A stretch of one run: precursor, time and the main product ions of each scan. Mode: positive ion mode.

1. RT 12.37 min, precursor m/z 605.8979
Peak m/z, relative abundance
106.947, 149
129.992, 300
158.965, 246
174.959, 175
197.974, 160
200.950, 999
216.931, 189
226.952, 619
227.949, 246
243.937, 263
249.140, 166
265.960, 724
267.983, 169
280.143, 169
294.930, 175
312.995, 189
325.019, 175
336.926, 349
403.077, 157
441.172, 160
603.408, 183
603.522, 180

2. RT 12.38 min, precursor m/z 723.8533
Peak m/z, relative abundance
129.988, 159
158.961, 162
226.950, 999
294.936, 184
336.916, 187
362.917, 174
409.156, 193
430.915, 318
431.920, 187
431.949, 205
446.909, 156
469.915, 184
472.907, 168
498.880, 218
529.020, 171
540.882, 149
610.917, 146
634.866, 143
673.875, 205
685.450, 165
686.446, 212
702.870, 246

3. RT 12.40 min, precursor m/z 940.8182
Peak m/z, relative abundance
158.962, 259
226.950, 999
228.953, 131
265.960, 147
336.923, 110
362.854, 142
362.927, 305
363.943, 147
430.911, 670
461.015, 131
498.906, 361
537.918, 118
566.890, 232
567.878, 125
579.849, 115
702.871, 168
733.963, 123
770.845, 166
782.928, 112
804.870, 158
839.827, 158
937.698, 112

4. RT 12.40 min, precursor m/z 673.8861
Peak m/z, relative abundance
129.993, 144
158.965, 192
174.948, 171
200.950, 660
226.951, 583
232.086, 140
242.918, 144
264.935, 171
265.961, 999
266.960, 360
329.244, 180
336.929, 565
354.955, 134
362.931, 192
375.937, 140
404.915, 358
430.917, 150
448.053, 147
492.838, 153
511.934, 159
514.928, 153
617.352, 195

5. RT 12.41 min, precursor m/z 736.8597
Peak m/z, relative abundance
158.963, 283
226.949, 999
265.962, 79
270.978, 85
294.939, 85
362.927, 517
362.964, 138
381.298, 76
401.929, 156
404.919, 79
421.145, 82
430.911, 646
431.924, 141
432.922, 87
470.368, 91
498.897, 108
531.180, 113
536.883, 80
540.893, 79
566.893, 250
634.873, 299
702.859, 213

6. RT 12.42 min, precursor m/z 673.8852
Peak m/z, relative abundance
90.976, 167
158.963, 257
174.938, 140
200.953, 360
202.800, 128
226.949, 522
227.953, 393
242.929, 240
249.155, 145
265.961, 999
266.956, 142
294.935, 123
305.156, 151
333.940, 148
334.985, 128
336.922, 352
401.929, 293
404.918, 226
408.889, 148
446.907, 128
583.280, 142
671.583, 142

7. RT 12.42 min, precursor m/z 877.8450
Peak m/z, relative abundance
142.960, 179
158.959, 258
189.049, 183
200.949, 183
217.107, 220
226.951, 999
227.954, 190
333.964, 234
362.926, 462
401.923, 475
404.919, 203
430.913, 458
469.926, 865
472.904, 413
498.901, 296
525.850, 203
540.891, 451
566.883, 279
634.864, 303
647.558, 262
779.706, 227
786.026, 207

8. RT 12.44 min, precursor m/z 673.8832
Peak m/z, relative abundance
129.987, 144
158.962, 283
169.200, 139
170.829, 144
175.950, 156
200.951, 340
226.950, 999
227.952, 237
242.945, 139
265.961, 578
266.955, 120
294.921, 122
294.945, 223
304.972, 117
305.170, 134
334.930, 146
336.864, 160
336.928, 309
362.923, 156
431.910, 146
434.889, 151
447.888, 117

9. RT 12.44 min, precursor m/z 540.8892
Peak m/z, relative abundance
129.988, 417
158.961, 113
174.940, 84
200.950, 999
201.979, 57
226.950, 352
239.148, 117
242.924, 88
252.974, 90
265.953, 86
270.990, 117
281.088, 86
282.271, 77
295.147, 94
310.916, 105
336.922, 107
375.950, 124
378.904, 117
384.238, 82
392.288, 119
538.614, 119
539.381, 113

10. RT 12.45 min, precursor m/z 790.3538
Peak m/z, relative abundance
158.962, 126
159.968, 139
171.110, 134
197.974, 124
226.949, 999
226.977, 177
244.920, 126
294.936, 175
311.938, 122
336.929, 151
362.922, 323
367.108, 126
378.931, 316
430.916, 433
431.935, 216
447.922, 180
469.975, 151
472.903, 168
498.918, 122
519.258, 177
540.884, 141
634.862, 202

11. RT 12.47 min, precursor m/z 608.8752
Peak m/z, relative abundance
150.122, 152
200.947, 834
226.950, 824
227.852, 187
265.963, 266
268.942, 181
270.952, 187
294.939, 190
336.927, 999
337.848, 159
337.928, 238
349.235, 193
362.919, 266
378.910, 206
401.939, 171
402.957, 209
404.917, 304
404.956, 155
424.843, 168
430.918, 279
440.958, 174
511.934, 181

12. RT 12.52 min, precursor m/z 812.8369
Peak m/z, relative abundance
151.129, 201
152.129, 395
158.964, 407
200.954, 226
226.950, 999
227.007, 234
311.009, 206
362.926, 501
406.963, 226
430.924, 325
469.926, 629
472.905, 547
515.924, 226
537.912, 386
538.940, 206
540.893, 234
566.896, 366
583.903, 206
605.904, 255
608.881, 226
609.891, 218
677.887, 226

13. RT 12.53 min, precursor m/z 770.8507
Peak m/z, relative abundance
158.963, 99
226.952, 999
227.955, 49
228.100, 27
294.941, 159
295.941, 22
317.189, 26
362.807, 32
362.929, 623
363.935, 38
413.287, 23
421.888, 26
430.318, 26
430.915, 448
430.968, 27
431.914, 30
432.904, 38
498.905, 93
498.979, 32
566.896, 85
634.881, 39
703.873, 26

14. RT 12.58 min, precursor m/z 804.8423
Peak m/z, relative abundance
158.961, 441
226.949, 999
294.934, 123
295.938, 91
326.919, 92
362.925, 298
376.317, 87
393.311, 102
430.911, 362
431.307, 95
469.923, 84
498.895, 133
566.886, 209
567.864, 92
569.882, 79
631.040, 82
634.863, 196
634.891, 193
635.903, 102
692.827, 77
702.866, 81
770.851, 117

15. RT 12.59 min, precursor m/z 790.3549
Peak m/z, relative abundance
167.017, 116
197.974, 129
219.958, 109
226.950, 999
242.915, 105
244.926, 212
265.957, 177
362.922, 305
401.932, 133
425.220, 144
430.908, 216
446.879, 133
448.908, 126
466.222, 102
469.118, 122
469.924, 148
472.897, 257
472.941, 105
605.926, 102
631.300, 118
706.840, 105
787.641, 118

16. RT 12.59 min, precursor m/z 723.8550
Peak m/z, relative abundance
158.962, 300
197.977, 144
226.950, 999
243.940, 131
265.962, 118
336.928, 120
352.904, 131
362.921, 260
366.907, 107
401.946, 111
404.909, 149
410.958, 140
430.908, 118
447.889, 109
457.999, 140
472.899, 146
537.912, 120
540.904, 120
542.900, 109
544.111, 109
685.439, 249
721.586, 109

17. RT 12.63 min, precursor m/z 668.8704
Peak m/z, relative abundance
158.963, 294
159.969, 93
226.950, 999
227.957, 114
260.924, 110
265.960, 102
294.928, 101
300.882, 114
362.926, 507
364.935, 117
420.885, 99
430.913, 727
431.910, 130
432.915, 86
498.897, 281
499.923, 97
500.909, 112
533.206, 121
566.885, 324
570.865, 91
634.879, 244
638.871, 123

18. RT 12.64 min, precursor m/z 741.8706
Peak m/z, relative abundance
158.962, 277
197.983, 194
200.951, 301
226.950, 999
228.959, 184
243.924, 172
245.993, 184
264.925, 175
265.959, 470
269.052, 221
336.928, 649
352.894, 191
362.925, 347
381.302, 178
399.933, 172
401.937, 329
404.903, 522
430.910, 341
469.923, 400
540.908, 264
544.436, 172
583.877, 289

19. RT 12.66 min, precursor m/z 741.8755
Peak m/z, relative abundance
129.984, 148
161.023, 176
200.952, 489
226.950, 999
229.017, 203
242.938, 170
265.965, 788
266.970, 200
336.926, 464
362.925, 148
391.924, 176
401.933, 222
401.967, 165
402.950, 165
404.911, 332
430.913, 332
431.905, 143
434.904, 167
463.871, 143
472.905, 274
546.381, 148
583.877, 181

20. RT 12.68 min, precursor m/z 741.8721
Peak m/z, relative abundance
90.983, 183
129.986, 169
158.965, 401
200.953, 895
218.917, 190
226.949, 999
265.963, 795
266.962, 183
268.941, 197
268.977, 162
336.927, 698
362.926, 456
381.296, 211
404.923, 235
432.924, 270
447.902, 221
469.919, 214
498.905, 173
675.506, 166
682.564, 169
706.823, 183
740.122, 176

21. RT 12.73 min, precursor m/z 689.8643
Peak m/z, relative abundance
90.980, 220
135.003, 241
209.084, 190
216.920, 200
226.949, 999
227.951, 238
265.964, 341
294.938, 227
332.199, 190
342.065, 203
352.901, 255
362.918, 703
401.939, 472
420.887, 293
430.930, 737
472.897, 276
498.900, 203
502.888, 203
503.862, 190
553.980, 190
570.833, 190
620.538, 234

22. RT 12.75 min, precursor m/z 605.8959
Peak m/z, relative abundance
90.974, 121
108.949, 89
129.986, 141
130.005, 129
158.963, 322
159.966, 107
173.079, 97
200.952, 572
216.923, 103
226.948, 999
227.949, 119
242.925, 155
243.937, 127
265.960, 441
291.172, 93
294.929, 187
336.919, 103
362.915, 87
365.144, 113
366.911, 99
436.885, 89
446.900, 95

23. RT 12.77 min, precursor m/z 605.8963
Peak m/z, relative abundance
107.970, 159
129.987, 244
158.962, 398
160.960, 133
197.971, 262
200.950, 360
221.970, 171
226.952, 871
226.982, 174
230.066, 133
242.922, 199
249.162, 123
265.960, 999
286.922, 126
287.937, 159
295.189, 128
336.929, 249
379.921, 143
443.926, 179
446.889, 128
469.261, 136
577.322, 166

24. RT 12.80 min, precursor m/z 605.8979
Peak m/z, relative abundance
90.978, 155
129.987, 136
158.962, 240
162.024, 125
197.968, 169
200.953, 425
201.948, 166
221.975, 131
226.949, 792
226.985, 152
242.929, 133
249.155, 166
265.962, 999
294.939, 144
301.216, 139
301.891, 131
328.274, 191
448.892, 155
515.457, 139
539.229, 150
588.092, 128
603.402, 142

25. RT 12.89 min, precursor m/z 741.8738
Peak m/z, relative abundance
90.974, 139
158.964, 214
200.950, 191
226.951, 999
226.977, 162
242.915, 152
243.940, 136
265.958, 685
267.966, 125
278.104, 160
333.954, 194
334.957, 128
336.930, 431
355.942, 139
362.928, 235
363.947, 201
430.913, 337
431.927, 128
433.239, 149
447.910, 154
472.910, 144
566.896, 199

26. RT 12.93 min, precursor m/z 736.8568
Peak m/z, relative abundance
127.128, 97
158.963, 239
226.950, 999
227.958, 90
242.916, 69
294.945, 111
336.916, 76
362.928, 533
430.914, 464
430.973, 70
431.920, 126
463.862, 75
466.033, 94
498.907, 273
499.901, 99
500.980, 108
550.346, 76
566.888, 186
634.888, 221
702.866, 151
705.895, 91
707.392, 73

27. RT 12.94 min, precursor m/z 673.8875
Peak m/z, relative abundance
90.976, 209
129.986, 167
158.964, 540
161.061, 121
197.975, 252
200.952, 639
200.991, 149
217.102, 170
226.950, 999
227.952, 160
230.927, 129
252.042, 136
265.959, 734
303.061, 206
309.995, 131
336.930, 435
336.989, 129
362.922, 214
430.912, 301
437.189, 178
482.061, 126
540.923, 124

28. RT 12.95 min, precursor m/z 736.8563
Peak m/z, relative abundance
158.962, 185
159.967, 80
226.951, 999
227.964, 82
294.939, 280
362.923, 513
363.931, 72
364.932, 107
366.923, 107
415.271, 72
430.913, 627
431.914, 90
464.849, 90
465.218, 73
469.908, 80
490.853, 72
498.901, 321
507.366, 87
566.892, 301
634.882, 216
702.860, 147
703.829, 72

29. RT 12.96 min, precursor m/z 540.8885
Peak m/z, relative abundance
119.041, 137
129.986, 302
132.988, 228
135.003, 145
158.962, 347
173.059, 140
173.082, 151
183.070, 157
197.973, 145
200.953, 999
201.954, 128
203.070, 216
205.120, 179
226.950, 552
265.957, 140
292.957, 148
294.933, 168
336.916, 134
388.166, 194
422.864, 140
427.288, 137
539.281, 171

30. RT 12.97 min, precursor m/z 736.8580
Peak m/z, relative abundance
158.964, 180
200.946, 51
226.951, 999
227.947, 81
294.942, 181
362.922, 423
381.327, 55
394.880, 64
430.916, 314
431.912, 63
462.874, 57
498.904, 175
499.918, 47
533.047, 62
541.878, 50
566.889, 172
605.891, 60
634.874, 83
635.875, 48
637.895, 47
702.856, 101
705.848, 49

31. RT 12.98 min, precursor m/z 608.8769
Peak m/z, relative abundance
135.002, 181
158.966, 379
174.936, 85
197.975, 101
200.952, 999
201.954, 92
216.923, 85
226.950, 165
227.225, 106
227.955, 83
242.922, 115
243.946, 190
244.955, 85
270.986, 145
282.309, 83
294.938, 122
298.939, 106
315.037, 87
333.960, 103
336.926, 317
339.908, 97
378.914, 106

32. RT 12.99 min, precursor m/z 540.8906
Peak m/z, relative abundance
106.949, 147
129.987, 318
158.965, 527
160.965, 161
197.975, 263
200.952, 999
226.952, 558
237.064, 164
239.960, 147
265.961, 222
270.982, 164
277.176, 171
308.148, 181
310.925, 274
314.878, 147
332.877, 154
358.196, 150
422.251, 192
463.216, 150
475.239, 219
495.414, 202
538.570, 150

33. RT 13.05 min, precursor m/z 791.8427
Peak m/z, relative abundance
158.964, 364
200.955, 111
226.951, 999
227.957, 116
265.963, 235
294.927, 143
313.337, 109
336.928, 133
362.928, 154
364.932, 126
401.953, 267
404.901, 113
430.916, 178
447.953, 109
451.169, 130
498.910, 167
515.911, 122
634.875, 109
725.789, 122
741.887, 150
770.861, 193
788.739, 109

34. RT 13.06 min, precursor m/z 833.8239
Peak m/z, relative abundance
158.966, 365
173.078, 146
226.952, 999
227.966, 158
352.894, 169
362.927, 313
404.906, 129
430.914, 396
447.891, 141
460.325, 132
490.884, 158
498.909, 316
566.896, 494
568.896, 141
570.654, 135
634.894, 138
694.843, 379
699.108, 138
702.862, 210
715.228, 152
762.870, 149
770.848, 388

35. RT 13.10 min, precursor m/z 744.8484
Peak m/z, relative abundance
135.028, 123
158.987, 146
200.984, 268
226.990, 999
242.969, 421
266.012, 190
310.977, 135
322.232, 144
336.984, 740
337.982, 121
362.985, 137
378.964, 217
380.047, 140
404.983, 453
430.988, 363
470.015, 199
472.986, 423
540.979, 585
606.011, 135
608.993, 539
609.969, 167
674.615, 137

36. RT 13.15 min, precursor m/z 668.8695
Peak m/z, relative abundance
90.979, 69
158.969, 156
190.930, 26
226.959, 999
227.963, 56
228.956, 42
294.946, 69
295.952, 25
309.193, 27
324.166, 25
360.328, 28
362.938, 352
363.939, 47
365.735, 28
430.928, 484
441.316, 25
465.235, 26
498.918, 220
566.909, 154
634.898, 151
634.974, 27
637.016, 25

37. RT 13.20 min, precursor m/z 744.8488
Peak m/z, relative abundance
158.980, 381
200.974, 852
226.973, 999
227.977, 239
242.950, 477
265.988, 156
294.971, 252
306.930, 248
336.961, 816
362.967, 274
366.862, 140
378.936, 145
404.955, 586
430.962, 174
432.965, 192
442.925, 165
472.950, 161
498.955, 172
514.948, 185
566.944, 134
702.917, 187
702.955, 172

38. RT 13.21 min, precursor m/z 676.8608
Peak m/z, relative abundance
106.963, 86
158.977, 174
174.952, 90
200.971, 999
226.972, 599
227.038, 94
242.949, 219
268.971, 93
272.975, 96
288.953, 86
306.933, 77
336.959, 541
362.958, 291
378.943, 112
404.959, 205
430.961, 208
442.917, 90
446.924, 82
472.951, 117
498.983, 79
579.808, 76
582.914, 83

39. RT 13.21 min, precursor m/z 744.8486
Peak m/z, relative abundance
158.981, 287
173.094, 133
174.964, 140
200.971, 790
226.974, 691
229.136, 133
242.949, 195
294.966, 150
336.960, 999
362.961, 285
364.972, 142
376.908, 133
404.954, 408
405.983, 164
406.958, 209
424.930, 190
430.958, 477
444.915, 183
446.940, 169
472.943, 183
566.945, 216
645.905, 138

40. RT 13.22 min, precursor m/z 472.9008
Peak m/z, relative abundance
106.959, 204
132.975, 166
135.012, 216
158.977, 444
159.015, 177
174.954, 197
193.105, 185
200.892, 147
200.971, 999
201.036, 235
202.968, 174
226.973, 633
242.943, 459
272.959, 193
292.915, 247
304.931, 181
321.955, 212
336.958, 158
346.931, 185
359.223, 127
471.294, 139
471.367, 135

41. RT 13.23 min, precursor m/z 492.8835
Peak m/z, relative abundance
90.991, 52
152.965, 52
156.959, 62
158.981, 156
162.957, 56
174.964, 62
220.960, 999
221.960, 98
226.974, 153
238.976, 57
250.170, 47
266.950, 50
288.955, 583
289.957, 94
301.954, 44
336.930, 54
350.929, 64
362.973, 45
374.169, 44
394.903, 61
424.930, 52
434.913, 56

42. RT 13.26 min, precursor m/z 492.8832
Peak m/z, relative abundance
90.991, 93
158.981, 335
194.966, 126
220.961, 999
221.970, 86
226.978, 318
232.959, 150
238.968, 152
262.952, 105
288.916, 114
288.956, 643
290.945, 84
292.928, 80
301.945, 95
321.163, 124
327.918, 114
336.932, 95
350.928, 133
351.942, 95
354.924, 82
378.862, 120
454.921, 84

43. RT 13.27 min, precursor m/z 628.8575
Peak m/z, relative abundance
90.991, 54
104.116, 64
158.979, 125
174.959, 58
204.979, 55
218.938, 57
220.959, 275
224.984, 59
226.978, 178
242.951, 72
262.956, 54
288.957, 999
290.949, 54
306.974, 54
324.939, 60
350.936, 98
356.986, 55
398.942, 83
412.927, 54
430.988, 63
440.899, 56
494.991, 65

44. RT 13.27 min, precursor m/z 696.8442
Peak m/z, relative abundance
159.013, 117
226.980, 361
234.949, 98
288.957, 999
289.960, 196
290.953, 164
294.108, 104
330.956, 106
356.956, 185
362.969, 104
376.962, 94
410.964, 117
424.946, 293
466.950, 138
486.925, 181
490.877, 93
492.930, 128
496.893, 117
502.918, 127
509.873, 94
554.925, 130
628.950, 108

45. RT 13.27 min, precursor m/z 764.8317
Peak m/z, relative abundance
158.984, 251
226.978, 321
227.020, 152
242.948, 152
282.126, 152
288.957, 999
289.965, 187
293.272, 146
294.976, 143
356.945, 275
368.861, 152
424.948, 935
440.941, 184
486.930, 134
487.936, 134
523.896, 140
551.903, 175
602.927, 143
618.929, 143
622.916, 137
660.932, 143
759.913, 140

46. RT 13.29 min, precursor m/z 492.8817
Peak m/z, relative abundance
158.965, 69
159.093, 82
209.108, 96
209.949, 77
215.920, 69
220.935, 999
222.942, 94
226.951, 74
232.930, 134
260.897, 72
262.916, 137
272.956, 77
282.026, 97
288.922, 486
289.932, 96
300.918, 97
309.891, 86
350.907, 105
360.888, 77
389.235, 85
394.835, 79
457.900, 89

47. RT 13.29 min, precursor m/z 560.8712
Peak m/z, relative abundance
90.976, 93
135.002, 76
158.962, 244
158.997, 79
205.954, 89
211.929, 76
220.933, 614
221.935, 152
222.930, 78
226.952, 301
260.890, 76
272.958, 114
278.887, 106
288.923, 999
289.061, 82
350.892, 142
350.903, 81
354.887, 141
356.899, 82
394.949, 74
398.894, 120
425.843, 95

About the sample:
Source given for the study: Scleractinia
Mass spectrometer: maXis
Preparation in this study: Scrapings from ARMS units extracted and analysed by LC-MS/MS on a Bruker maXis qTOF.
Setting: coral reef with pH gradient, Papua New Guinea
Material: ARMS unit scrapings
Method: maXis qTOF LC-MS
Data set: Papua New Guinea pH gradient ARMS
